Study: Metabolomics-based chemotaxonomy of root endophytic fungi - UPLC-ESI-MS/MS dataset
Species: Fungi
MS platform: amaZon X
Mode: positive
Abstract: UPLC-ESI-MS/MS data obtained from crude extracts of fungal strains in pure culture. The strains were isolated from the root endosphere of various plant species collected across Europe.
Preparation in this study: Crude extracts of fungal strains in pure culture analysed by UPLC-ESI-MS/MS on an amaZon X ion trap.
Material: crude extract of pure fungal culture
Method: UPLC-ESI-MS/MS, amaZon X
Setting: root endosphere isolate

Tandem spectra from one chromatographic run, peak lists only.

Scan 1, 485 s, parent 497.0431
416.006 (999) 416.821 (280) 397.995 (204) 281.952 (98) 413.678 (89) 414.920 (80) 295.947 (65) 476.959 (59) 435.866 (54) 359.053 (53)

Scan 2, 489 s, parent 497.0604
414.994 (999) 415.947 (912) 416.928 (220) 459.243 (208) 478.144 (156) 480.199 (149) 398.013 (131) 426.960 (93) 430.121 (89) 423.209 (75)

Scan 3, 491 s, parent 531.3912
410.955 (999) 306.974 (524) 231.031 (517) 242.974 (474) 448.960 (433) 396.872 (369) 469.013 (352) 397.882 (329) 235.119 (303) 494.173 (250)

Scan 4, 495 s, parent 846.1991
602.938 (999) 826.330 (787) 759.092 (733) 771.383 (620) 433.784 (599) 766.869 (589) 806.360 (578) 545.804 (548) 792.241 (546) 415.046 (523)

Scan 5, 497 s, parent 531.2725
471.116 (999) 511.825 (884) 470.096 (577) 445.813 (505) 449.116 (459) 277.053 (389) 512.139 (387) 426.116 (378) 371.869 (343) 421.928 (341)

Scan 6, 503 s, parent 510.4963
396.130 (999) 397.151 (378) 380.185 (164) 452.185 (126) 426.000 (86) 398.216 (71) 376.789 (67) 438.009 (39) 466.332 (39) 382.024 (38)

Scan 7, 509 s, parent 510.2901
396.160 (999) 344.075 (532) 425.817 (383) 226.862 (347) 397.089 (193) 374.858 (191) 228.921 (161) 232.990 (139) 471.897 (137) 449.897 (132)

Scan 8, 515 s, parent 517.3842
500.140 (999) 489.273 (761) 468.893 (721) 184.070 (711) 470.982 (630) 390.874 (551) 497.949 (536) 479.022 (527) 469.896 (513) 497.177 (473)

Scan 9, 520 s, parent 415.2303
119.024 (999) 132.956 (174) 246.959 (124) 276.825 (87) 294.954 (86) 327.303 (75) 369.214 (74) 269.022 (66) 393.872 (66) 126.928 (65)

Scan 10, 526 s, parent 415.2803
119.012 (999) 294.885 (387) 397.071 (222) 276.976 (177) 133.025 (139) 278.979 (133) 120.049 (99) 295.338 (87) 246.986 (78) 277.893 (57)

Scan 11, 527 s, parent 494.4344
476.113 (999) 183.984 (333) 414.989 (186) 477.057 (177) 477.259 (127) 408.958 (110) 474.024 (77) 345.960 (75) 492.187 (71) 207.991 (70)

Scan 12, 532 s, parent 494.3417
476.197 (999) 183.960 (391) 474.273 (349) 477.116 (304) 356.804 (256) 301.865 (237) 228.022 (219) 402.995 (190) 410.012 (152) 339.053 (149)

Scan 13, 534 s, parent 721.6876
703.391 (999) 297.136 (987) 703.987 (801) 396.127 (772) 209.129 (673) 377.065 (616) 626.746 (544) 612.366 (518) 704.616 (513) 588.238 (506)

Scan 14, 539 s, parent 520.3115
183.995 (999) 502.179 (870) 503.183 (225) 184.994 (73)

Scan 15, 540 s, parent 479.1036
337.122 (999) 337.261 (209) 338.084 (179) 338.257 (176) 420.141 (175) 339.102 (160) 436.876 (146) 387.178 (128) 455.718 (109) 426.085 (84)

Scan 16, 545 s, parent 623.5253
551.133 (999) 423.004 (713) 368.968 (576) 477.058 (567) 569.077 (557) 495.044 (479) 621.376 (152) 423.981 (146) 604.189 (137) 578.163 (131)

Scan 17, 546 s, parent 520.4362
183.964 (999) 502.200 (723) 396.155 (348) 424.931 (221) 439.054 (210) 483.160 (206) 434.944 (203) 486.103 (196) 501.249 (176) 337.897 (171)

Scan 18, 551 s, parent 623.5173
621.313 (999) 576.119 (268) 435.030 (262) 606.164 (225) 538.931 (205) 605.159 (202) 335.116 (198) 606.399 (188) 407.023 (185) 396.137 (173)

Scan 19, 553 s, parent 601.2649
311.083 (999) 201.057 (445) 584.204 (398) 559.050 (380) 515.835 (278) 583.318 (274) 387.260 (268) 481.056 (261) 582.209 (248) 542.171 (241)

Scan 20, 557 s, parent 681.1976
635.319 (999) 318.149 (842) 412.989 (766) 598.170 (654) 661.150 (600) 663.043 (595) 310.916 (558) 560.022 (493) 463.928 (478) 636.339 (473)

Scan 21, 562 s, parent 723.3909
253.027 (999) 271.111 (856) 415.056 (806) 579.315 (425) 397.054 (235) 254.063 (232) 255.033 (230) 705.237 (225) 580.084 (196) 660.179 (177)

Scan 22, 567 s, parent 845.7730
595.224 (999) 507.125 (817) 773.332 (576) 611.214 (572) 419.066 (504) 567.151 (422) 733.351 (390) 596.278 (356) 463.041 (335) 639.298 (324)

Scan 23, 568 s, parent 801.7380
551.168 (999) 463.082 (628) 567.178 (504) 729.279 (393) 689.274 (386) 523.149 (384) 375.014 (331) 552.170 (251) 419.042 (248) 435.019 (221)

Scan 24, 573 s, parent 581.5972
469.059 (999) 330.990 (630) 509.076 (354) 242.962 (334) 346.957 (261) 287.013 (234) 470.043 (161) 510.128 (141) 271.005 (138) 302.952 (137)

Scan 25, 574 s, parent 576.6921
559.193 (999) 560.219 (150) 447.036 (148) 277.040 (70) 321.070 (50) 254.039 (26) 322.981 (25) 558.203 (25) 472.114 (25) 515.202 (25)

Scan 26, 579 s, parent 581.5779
469.075 (999) 509.039 (630) 286.997 (542) 330.931 (390) 256.985 (287) 564.304 (253) 375.010 (249) 510.223 (247) 347.031 (238) 346.178 (238)

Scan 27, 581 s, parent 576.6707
559.243 (999) 277.089 (231) 560.178 (127) 558.853 (126) 447.022 (90) 177.009 (88) 558.449 (85) 556.997 (63) 320.951 (62) 221.897 (56)

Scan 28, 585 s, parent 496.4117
339.113 (999) 300.912 (459) 421.990 (455) 465.178 (380) 383.991 (350) 274.959 (220) 340.253 (195) 480.363 (165) 393.866 (165) 479.130 (160)

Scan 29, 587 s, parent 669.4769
418.979 (999) 632.239 (877) 597.234 (749) 651.284 (730) 462.967 (656) 331.041 (532) 463.156 (512) 371.022 (490) 626.553 (488) 631.429 (443)

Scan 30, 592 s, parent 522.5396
504.212 (999) 505.208 (268) 183.940 (264)

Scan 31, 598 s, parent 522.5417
504.174 (999) 183.961 (486) 505.180 (409) 506.132 (70) 285.053 (50) 504.561 (49) 505.481 (46) 359.966 (43) 441.124 (43) 262.959 (41)

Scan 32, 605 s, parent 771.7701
685.322 (999) 686.321 (366) 507.135 (234) 645.274 (116) 419.058 (104) 687.319 (99) 699.304 (98) 523.139 (95) 287.020 (65) 331.072 (65)

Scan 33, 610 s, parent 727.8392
641.252 (999) 642.260 (386) 463.070 (331) 601.214 (313) 479.093 (177) 375.019 (159) 643.282 (119) 434.996 (98) 287.001 (96) 507.133 (91)

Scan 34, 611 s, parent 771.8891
685.320 (999) 507.133 (477) 686.298 (382) 419.045 (310) 645.262 (308) 523.089 (156) 479.035 (142) 331.004 (139) 375.022 (112) 687.388 (104)

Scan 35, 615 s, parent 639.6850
553.172 (999) 513.109 (547) 375.036 (405) 554.213 (235) 391.003 (183) 287.043 (153) 270.964 (137) 514.104 (133) 243.006 (98) 419.081 (97)

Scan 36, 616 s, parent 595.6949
509.114 (999) 469.063 (798) 330.967 (383) 510.124 (278) 271.025 (206) 375.006 (195) 242.994 (193) 287.003 (191) 347.010 (187) 470.113 (155)

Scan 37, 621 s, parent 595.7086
469.072 (999) 509.079 (815) 331.029 (337) 510.125 (237) 242.970 (220) 470.082 (210) 346.998 (178) 374.983 (157) 198.990 (131) 576.250 (121)

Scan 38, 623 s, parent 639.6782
513.105 (999) 553.109 (712) 374.977 (393) 554.146 (251) 287.012 (204) 391.005 (203) 419.021 (185) 271.028 (176) 514.096 (170) 346.954 (139)

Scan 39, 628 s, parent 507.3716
381.037 (999) 268.121 (490) 420.964 (314) 242.986 (199) 382.022 (187) 269.312 (166) 342.005 (156) 340.981 (156) 226.943 (138) 344.055 (134)

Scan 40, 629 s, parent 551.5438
425.030 (999) 465.036 (399) 466.053 (274) 426.053 (192) 286.979 (135) 335.879 (130) 469.988 (127) 414.902 (113) 536.709 (108) 198.958 (102)

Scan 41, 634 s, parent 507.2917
268.155 (999) 342.078 (308) 423.916 (303) 423.018 (270) 421.009 (258) 269.214 (205) 381.020 (200) 344.011 (195) 236.928 (188) 340.968 (175)

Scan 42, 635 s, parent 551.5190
236.006 (999) 465.075 (263) 306.960 (257) 533.205 (229) 466.961 (219) 531.111 (186) 298.303 (161) 514.145 (136) 506.152 (125) 448.959 (115)

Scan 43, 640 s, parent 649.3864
631.359 (999) 632.288 (312) 543.198 (194) 566.966 (153) 564.928 (110) 305.164 (96) 645.679 (90) 568.146 (86) 567.942 (84) 508.272 (77)

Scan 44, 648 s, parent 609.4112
525.037 (999) 509.204 (789) 469.005 (405) 330.968 (311) 589.202 (224) 528.200 (218) 524.658 (205) 523.785 (196) 526.572 (181) 510.075 (175)

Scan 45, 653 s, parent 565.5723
547.153 (999) 481.035 (579) 548.130 (425) 426.993 (180) 506.134 (168) 435.016 (168) 482.003 (144) 546.382 (142) 545.838 (139) 544.034 (138)

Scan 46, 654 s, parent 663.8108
481.059 (999) 607.203 (580) 551.163 (486) 552.311 (467) 629.304 (336) 582.268 (240) 644.301 (233) 608.366 (225) 607.412 (206) 495.155 (183)

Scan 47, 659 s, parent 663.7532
481.136 (999) 551.248 (511) 496.176 (400) 266.272 (370) 620.399 (274) 607.269 (244) 639.930 (222) 643.415 (220) 482.274 (204) 626.306 (204)

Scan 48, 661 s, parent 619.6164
437.050 (999) 536.067 (291) 398.124 (224) 575.132 (184) 537.155 (183) 443.147 (167) 548.010 (162) 575.317 (153) 379.255 (150) 535.559 (145)

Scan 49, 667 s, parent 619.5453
437.026 (999) 599.054 (840) 571.744 (619) 536.057 (571) 291.052 (538) 603.150 (499) 617.530 (488) 600.680 (466) 233.053 (451) 477.178 (439)

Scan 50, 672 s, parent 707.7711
587.284 (999) 689.214 (790) 688.140 (782) 410.924 (725) 451.195 (647) 577.179 (602) 608.366 (579) 382.866 (551) 626.147 (546) 634.307 (529)

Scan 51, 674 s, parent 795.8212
713.174 (999) 711.338 (712) 712.001 (672) 623.172 (509) 752.980 (501) 775.939 (493) 757.680 (443) 776.406 (416) 598.258 (401) 745.510 (394)

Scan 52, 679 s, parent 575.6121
529.996 (999) 558.193 (915) 320.826 (542) 506.142 (528) 494.030 (504) 532.157 (503) 276.959 (485) 557.274 (463) 455.070 (462) 493.093 (460)

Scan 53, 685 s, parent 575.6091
447.016 (999) 249.273 (861) 292.044 (781) 241.147 (744) 441.104 (696) 341.084 (653) 358.879 (599) 533.990 (595) 516.306 (550) 556.899 (546)

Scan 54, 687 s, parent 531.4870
449.009 (999) 450.022 (282) 436.991 (105) 325.240 (83) 472.136 (80) 457.928 (62) 250.928 (60) 385.115 (58) 490.264 (58) 515.021 (57)

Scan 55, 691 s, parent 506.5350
268.133 (999) 269.237 (207) 422.940 (169) 340.978 (127) 352.085 (93) 341.957 (79) 421.979 (78) 266.161 (74) 461.138 (56) 437.295 (55)

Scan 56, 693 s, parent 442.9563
423.029 (999) 426.018 (961) 341.211 (900) 425.437 (806) 380.211 (680) 178.175 (654) 424.084 (652) 148.959 (650) 287.834 (644) 425.058 (631)

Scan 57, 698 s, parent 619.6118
601.252 (999) 602.183 (451) 603.214 (113)

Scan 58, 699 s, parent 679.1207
597.207 (999) 677.374 (814) 462.025 (810) 462.834 (665) 579.189 (641) 328.998 (616) 330.054 (405) 598.195 (366) 463.995 (341) 580.228 (281)

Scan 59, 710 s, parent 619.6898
601.183 (999) 602.195 (297) 603.174 (115) 485.045 (102) 436.996 (34) 486.052 (20)

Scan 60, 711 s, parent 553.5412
418.941 (999) 419.993 (265) 510.085 (210) 313.191 (203) 519.116 (118) 420.854 (83) 405.053 (79) 405.980 (69) 477.709 (63) 437.022 (61)

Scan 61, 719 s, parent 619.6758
601.207 (999) 602.174 (325) 485.051 (156) 486.007 (68) 603.183 (60) 617.347 (41) 436.965 (22)

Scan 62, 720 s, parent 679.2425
661.474 (999) 677.545 (836) 598.220 (825) 633.264 (344) 505.322 (280) 463.007 (256) 619.418 (254) 660.276 (247) 438.108 (245) 659.463 (236)

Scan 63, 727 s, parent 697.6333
563.166 (999) 418.996 (979) 564.167 (309) 614.099 (123) 262.978 (111) 679.395 (101) 612.842 (93) 677.201 (90) 677.463 (88) 677.982 (86)

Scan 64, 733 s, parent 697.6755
615.094 (999) 599.420 (981) 419.007 (579) 660.547 (475) 681.169 (402) 636.263 (389) 636.971 (341) 545.208 (323) 695.177 (261) 615.981 (261)

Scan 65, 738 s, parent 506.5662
268.159 (999) 269.182 (229) 421.987 (124) 266.162 (92) 342.016 (81) 422.934 (77) 340.891 (55) 490.209 (34) 339.944 (34) 486.095 (32)

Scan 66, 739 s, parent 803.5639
615.466 (999) 547.200 (593) 505.239 (419) 616.449 (382) 283.086 (300) 548.262 (265) 321.048 (241) 545.310 (180) 757.587 (173) 801.475 (164)

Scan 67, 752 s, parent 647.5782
563.059 (999) 391.062 (579) 579.107 (417) 569.261 (391) 528.163 (390) 628.329 (388) 475.251 (347) 565.142 (342) 517.183 (338) 627.422 (332)

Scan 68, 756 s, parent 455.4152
313.235 (999) 312.237 (641) 172.061 (200) 436.008 (158) 391.147 (148) 419.147 (140) 413.001 (131) 310.981 (129) 453.399 (117) 184.067 (91)

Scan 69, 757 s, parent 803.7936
615.416 (999) 547.267 (432) 616.450 (338) 505.228 (278) 757.628 (276) 321.075 (207) 548.280 (116) 506.268 (110) 519.200 (106) 545.218 (104)

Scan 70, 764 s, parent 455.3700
313.238 (999) 312.250 (328) 184.103 (143) 387.144 (135) 310.201 (106) 373.773 (96) 311.261 (91) 372.772 (86) 419.147 (86) 173.146 (81)

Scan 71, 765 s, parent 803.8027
615.436 (999) 505.254 (441) 547.228 (359) 545.208 (285) 757.626 (227) 613.393 (216) 616.488 (212) 687.408 (199) 757.437 (166) 519.196 (150)

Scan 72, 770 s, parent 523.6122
463.136 (999) 464.131 (234) 365.099 (219) 403.129 (203) 366.079 (50) 381.158 (46) 404.070 (27) 465.130 (24)

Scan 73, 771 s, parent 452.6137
312.234 (999) 313.275 (199) 310.291 (174) 338.012 (69) 172.136 (67) 314.255 (35) 431.088 (32) 184.104 (29) 410.272 (25) 385.022 (24)

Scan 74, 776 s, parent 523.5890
463.132 (999) 145.009 (895) 451.157 (668) 339.099 (666) 507.283 (608) 439.101 (480) 283.100 (417) 507.045 (341) 425.178 (331) 239.120 (323)

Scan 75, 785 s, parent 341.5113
109.042 (999) 111.068 (652) 285.213 (478) 285.053 (457) 249.188 (390) 193.185 (248) 149.116 (244) 121.053 (240) 247.928 (212) 164.929 (208)

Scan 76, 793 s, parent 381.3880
238.084 (999) 269.053 (662) 363.021 (622) 187.084 (611) 156.958 (510) 171.011 (130)

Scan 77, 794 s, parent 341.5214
145.084 (999) 285.116 (753) 120.990 (659) 155.147 (540) 295.740 (430) 123.145 (279) 127.083 (270) 285.347 (150) 270.799 (141) 164.855 (100)

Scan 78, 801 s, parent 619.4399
485.120 (999) 418.983 (762) 320.070 (280) 486.136 (264) 262.995 (138) 537.083 (117) 617.371 (110) 536.060 (101) 601.254 (91) 573.252 (86)

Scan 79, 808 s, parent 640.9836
283.038 (999) 283.303 (480) 556.997 (307) 284.114 (251) 578.397 (236) 467.148 (216) 638.479 (202) 551.397 (184) 427.304 (164) 555.084 (164)

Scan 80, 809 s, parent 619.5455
320.200 (999) 599.418 (420) 538.212 (397) 617.362 (373) 503.220 (370) 321.038 (353) 603.337 (349) 537.237 (313) 559.248 (303) 600.345 (242)

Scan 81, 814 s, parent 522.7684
298.216 (999) 270.184 (830) 299.226 (169) 271.183 (106) 296.205 (61) 300.288 (36)

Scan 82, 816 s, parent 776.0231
519.259 (999) 615.456 (570) 477.206 (506) 520.256 (370) 616.471 (215) 321.113 (130) 478.251 (114) 617.433 (49) 521.250 (39) 322.077 (38)

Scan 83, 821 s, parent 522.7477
270.173 (999) 298.142 (599) 438.994 (152) 283.116 (147) 271.174 (141) 284.295 (138) 299.173 (105) 485.335 (102) 475.053 (99) 328.303 (87)

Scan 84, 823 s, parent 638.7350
311.151 (999) 283.087 (943) 381.062 (241) 312.120 (169) 636.524 (132) 284.223 (122) 553.332 (109) 427.113 (77) 619.420 (75) 601.267 (63)

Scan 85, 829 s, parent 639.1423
283.163 (999) 380.982 (981) 311.336 (493) 311.109 (341) 517.178 (279) 636.397 (277) 220.870 (272) 383.041 (263) 435.053 (259) 382.116 (240)

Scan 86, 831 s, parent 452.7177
312.261 (999) 313.187 (219) 310.232 (153) 253.085 (27) 283.834 (23) 310.879 (22) 407.023 (21)

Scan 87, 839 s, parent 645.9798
463.096 (999) 519.178 (449) 464.075 (235) 520.171 (194) 643.406 (184) 559.194 (180) 441.123 (100) 337.001 (73) 560.171 (65) 591.368 (62)

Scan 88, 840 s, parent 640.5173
359.043 (999) 604.993 (551) 605.311 (545) 623.294 (485) 429.126 (418) 311.201 (367) 481.089 (361) 527.153 (360) 338.002 (359) 290.834 (334)

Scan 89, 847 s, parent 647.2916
645.395 (999) 441.107 (234) 463.212 (161) 591.310 (100) 513.124 (90) 519.122 (74) 464.107 (53) 418.956 (51) 329.045 (40) 489.300 (40)

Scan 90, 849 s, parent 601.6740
475.064 (999) 419.071 (486) 515.106 (438) 420.106 (240) 415.110 (157) 516.024 (144) 264.900 (124) 353.014 (115) 476.115 (109) 599.336 (105)

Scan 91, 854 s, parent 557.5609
430.996 (999) 474.952 (475) 470.942 (325) 432.110 (285) 236.803 (212) 555.186 (209) 431.932 (179) 433.115 (165) 308.959 (161) 538.273 (149)

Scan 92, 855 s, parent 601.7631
419.060 (999) 474.976 (922) 582.415 (825) 581.245 (691) 583.346 (518) 336.975 (454) 416.114 (401) 543.648 (381) 497.085 (329) 245.929 (327)

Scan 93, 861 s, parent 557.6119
430.980 (999) 539.241 (734) 406.990 (521) 373.053 (417) 554.991 (393) 473.954 (357) 474.829 (351) 385.990 (350) 473.022 (340) 474.991 (333)

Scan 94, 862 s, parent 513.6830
327.037 (999) 495.169 (727) 226.897 (684) 311.085 (593) 347.178 (535) 468.053 (525) 254.897 (522) 368.147 (462) 441.178 (399) 342.152 (376)

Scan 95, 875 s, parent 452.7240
312.222 (999) 313.185 (160) 172.134 (120) 310.206 (89) 184.089 (66) 311.158 (64) 435.144 (39) 416.928 (38) 368.680 (34) 149.022 (28)

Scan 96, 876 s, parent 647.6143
475.154 (999) 489.217 (868) 391.040 (615) 490.191 (283) 645.467 (266) 391.991 (204) 476.120 (163) 627.493 (144) 565.162 (133) 541.179 (131)

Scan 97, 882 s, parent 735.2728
653.387 (999) 501.282 (842) 519.210 (735) 502.195 (439) 654.152 (359) 654.395 (268) 385.041 (260) 520.237 (214) 732.471 (192) 386.096 (116)

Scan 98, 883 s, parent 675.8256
541.163 (999) 418.996 (642) 389.029 (567) 563.225 (483) 389.928 (312) 501.248 (288) 511.117 (281) 542.248 (227) 261.085 (227) 657.360 (227)

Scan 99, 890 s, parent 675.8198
541.245 (999) 418.980 (679) 262.969 (149) 542.294 (147) 419.964 (138) 654.386 (96) 543.168 (54) 673.458 (47) 657.361 (43) 671.397 (40)

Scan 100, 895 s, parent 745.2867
663.371 (999) 664.385 (510) 607.351 (181) 665.315 (138) 675.336 (132) 676.274 (49) 662.856 (34) 668.837 (33) 608.202 (30) 676.481 (20)

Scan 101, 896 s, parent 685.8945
652.466 (999) 344.709 (627) 435.087 (585) 597.385 (463) 618.335 (429) 272.959 (365) 306.209 (363) 683.304 (355) 629.459 (350) 515.299 (343)

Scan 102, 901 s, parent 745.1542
663.418 (999) 664.437 (314) 665.350 (109) 607.391 (73) 608.239 (33) 664.081 (23) 664.790 (20)

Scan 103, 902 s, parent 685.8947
665.470 (999) 683.281 (734) 625.273 (517) 683.428 (476) 585.545 (403) 255.022 (379) 416.022 (290) 586.553 (280) 640.460 (242) 630.208 (220)

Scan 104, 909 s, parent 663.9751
607.306 (999) 551.248 (781) 552.205 (350) 608.298 (218) 495.144 (215) 496.167 (155)

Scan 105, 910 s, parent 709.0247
663.414 (999) 607.357 (367) 664.369 (339) 608.352 (192) 552.258 (40) 551.267 (40)

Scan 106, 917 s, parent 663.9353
607.292 (999) 551.222 (678) 608.306 (344) 552.198 (269) 495.121 (250) 496.125 (138) 661.395 (41) 364.148 (36) 607.989 (35) 489.230 (28)

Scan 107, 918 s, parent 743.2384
663.388 (999) 664.376 (286) 607.310 (213) 608.369 (137) 660.403 (24)

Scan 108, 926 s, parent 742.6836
663.399 (999) 664.381 (375) 607.287 (238) 608.315 (231) 552.156 (66) 662.904 (40) 571.284 (37) 551.223 (32) 438.459 (27) 599.459 (25)

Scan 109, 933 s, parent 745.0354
663.338 (999) 664.418 (483) 664.603 (152) 607.180 (145) 663.726 (131) 665.407 (102) 607.382 (92) 608.324 (56) 699.178 (52) 676.619 (52)

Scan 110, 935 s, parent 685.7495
639.322 (999) 603.290 (979) 617.465 (929) 683.313 (899) 379.838 (763) 419.022 (725) 668.178 (721) 683.060 (672) 595.306 (605) 612.346 (444)

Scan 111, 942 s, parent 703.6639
388.976 (999) 418.953 (562) 569.333 (413) 687.350 (371) 619.306 (356) 389.976 (328) 673.418 (263) 504.117 (252) 565.272 (246) 685.549 (240)

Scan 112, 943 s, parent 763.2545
682.448 (999) 530.210 (730) 682.187 (489) 529.110 (440) 412.210 (295) 545.209 (293) 548.231 (250) 681.331 (237) 680.784 (203) 311.209 (200)

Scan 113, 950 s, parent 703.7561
635.472 (999) 569.194 (889) 503.125 (801) 575.301 (700) 701.442 (666) 389.046 (539) 445.147 (399) 517.181 (333) 504.491 (323) 622.394 (317)

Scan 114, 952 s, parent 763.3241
682.359 (999) 621.266 (193) 663.307 (165) 680.897 (149) 530.326 (123) 621.649 (120) 683.433 (118) 622.335 (113) 681.386 (103) 696.302 (87)

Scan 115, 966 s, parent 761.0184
681.393 (999) 682.421 (421) 682.086 (111) 561.183 (29) 562.222 (27) 671.390 (21) 419.115 (20)

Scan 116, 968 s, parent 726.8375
681.377 (999) 682.497 (491) 571.053 (196) 641.342 (179) 724.403 (170) 646.836 (132) 279.928 (107) 561.435 (105) 656.835 (101) 507.178 (97)

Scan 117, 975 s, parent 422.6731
336.117 (999) 337.125 (491) 134.055 (330) 148.047 (182) 322.087 (175) 350.072 (132) 323.075 (99) 378.164 (55) 296.063 (46) 350.298 (41)

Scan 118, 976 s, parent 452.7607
312.229 (999) 313.273 (136) 172.207 (114) 310.017 (91) 184.061 (74) 436.084 (43) 239.071 (39) 314.056 (34) 256.022 (27) 340.053 (26)
